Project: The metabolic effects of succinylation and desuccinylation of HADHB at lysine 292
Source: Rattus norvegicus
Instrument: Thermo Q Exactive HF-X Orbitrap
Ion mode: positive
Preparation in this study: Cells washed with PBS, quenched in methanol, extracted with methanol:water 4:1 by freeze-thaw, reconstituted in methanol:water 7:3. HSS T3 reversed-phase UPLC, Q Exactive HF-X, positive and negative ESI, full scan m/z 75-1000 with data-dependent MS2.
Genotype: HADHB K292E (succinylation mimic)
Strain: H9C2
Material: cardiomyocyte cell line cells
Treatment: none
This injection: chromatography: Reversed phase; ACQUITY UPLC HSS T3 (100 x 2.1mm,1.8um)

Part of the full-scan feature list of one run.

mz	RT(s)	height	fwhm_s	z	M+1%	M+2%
87.3981	399	2.8e6	38	-	-	-
790.5638	399	2.4e6	10	-	-	-
484.2824	399	2.2e6	4	-	-	-
78.2850	399	1.6e6	27	-	-	-
84.3954	399	1.4e6	27	-	-	-
90.0649	399	1.1e6	9	-	-	-
78.2871	399	1.1e6	7	-	-	-
190.3926	399	1.0e6	6	-	-	-
387.2901	400	6.5e6	5	1	30	-
792.5844	400	3.8e6	4	-	-	-
820.6134	400	1.8e6	16	-	-	-
120.1020	400	1.8e6	23	-	-	-
87.4013	400	1.6e6	27	-	-	-
81.5073	400	1.6e6	7	-	-	-
754.5322	401	6.1e6	31	-	-	-
510.3910	401	4.5e6	13	-	-	-
407.3858	401	3.5e6	25	-	-	-
271.3192	401	3.4e6	19	-	-	-
81.5047	401	1.8e6	25	-	-	-
715.5737	401	1.7e6	11	-	-	-
663.4528	401	1.7e6	14	-	-	-
113.0600	401	1.6e6	3	-	-	-
753.5587	402	7.6e6	34	-	-	-
339.3374	402	7.3e6	11	1	29	-
346.3329	402	4.3e6	4	-	-	-
199.1477	402	3.2e6	4	-	-	-
466.2927	402	3.0e6	4	-	-	-
371.1008	402	2.1e6	7	-	-	-
212.2377	402	2.0e6	3	-	-	-
83.0813	402	1.8e6	5	-	-	-
175.1117	402	1.6e6	3	-	-	-
78.5028	402	1.1e6	19	-	-	-
570.3574	402	7.7e6	7	-	-	-
78.1760	402	2.0e6	39	-	-	-
313.2747	403	4.6e6	10	-	-	-
546.3501	403	3.4e6	9	-	-	-
425.3436	404	7.3e6	6	-	-	-
101.0929	404	6.1e6	7	-	-	-
286.3110	404	4.8e6	5	-	-	-
454.3376	404	4.3e6	5	-	-	-
233.1540	404	3.5e6	5	-	-	-
356.3525	404	3.0e6	10	-	-	-
199.1689	405	2.9e6	10	-	-	-
558.4256	405	5.8e6	6	-	-	-
748.5195	406	6.5e6	13	-	-	-
927.8752	406	4.1e6	5	-	-	-
547.5035	406	2.7e6	4	-	-	-
255.2323	406	2.5e6	4	-	-	-
131.8801	406	1.8e6	5	-	-	-
504.3055	407	6.4e6	10	-	-	-
522.5043	407	4.0e6	5	-	-	-
898.6958	408	5.5e6	4	-	-	-
163.0751	408	5.3e6	4	-	-	-
789.6123	408	4.8e6	5	-	-	-
205.1228	408	4.4e6	5	-	-	-
135.0805	408	3.2e6	4	-	-	-
549.5169	408	2.3e6	4	-	-	-
546.3564	408	7.7e6	7	1	33	-
518.3241	408	4.4e6	5	-	-	-
122.0967	408	2.2e6	10	-	-	-
136.0214	408	2.1e6	10	-	-	-
190.0498	408	1.7e6	10	-	-	-
296.2591	409	5.3e6	7	-	-	-
755.5379	409	3.4e6	11	-	-	-
98.9845	409	3.0e6	7	-	-	-
140.0110	409	2.4e6	4	-	-	-
124.0819	409	2.3e6	4	-	-	-
358.2783	409	1.9e6	10	-	-	-
339.2904	410	4.9e6	6	-	-	-
190.1413	410	1.6e6	12	-	-	-
87.4013	410	1.4e6	10	-	-	-
84.3954	410	1.3e6	8	-	-	-
794.6001	411	5.2e6	11	1	49	-
271.2262	411	4.3e6	7	-	-	-
403.4605	411	3.2e6	6	-	-	-
87.0446	411	1.6e6	9	-	-	-
83.0814	411	1.6e6	8	-	-	-
279.2317	411	1.3e6	4	-	-	-
101.0714	411	1.3e6	8	-	-	-
807.5729	411	6.7e6	10	-	-	-
706.5971	411	6.1e6	4	-	-	-
296.1856	411	5.4e6	4	-	-	-
334.3371	411	5.4e6	9	-	-	-
792.5841	411	4.4e6	5	-	-	-
239.1060	411	1.9e6	7	-	-	-
84.6221	411	1.6e6	10	-	-	-
183.1341	411	1.5e6	7	-	-	-
679.5059	411	1.4e6	8	-	-	-
81.6172	411	1.4e6	7	-	-	-
123.0805	411	1.1e6	5	-	-	-
78.5028	411	1.0e6	6	-	-	-
774.6009	412	7.6e6	27	1	62	-
748.5960	412	6.7e6	4	-	-	-
530.3220	412	6.6e6	8	-	-	-
754.5273	412	5.8e6	8	-	-	-
426.3601	412	5.2e6	5	1	30	-
309.2054	412	4.0e6	4	-	-	-
733.6211	412	3.7e6	7	-	-	-
835.6039	412	3.2e6	11	-	-	-
329.1962	412	3.1e6	3	-	-	-
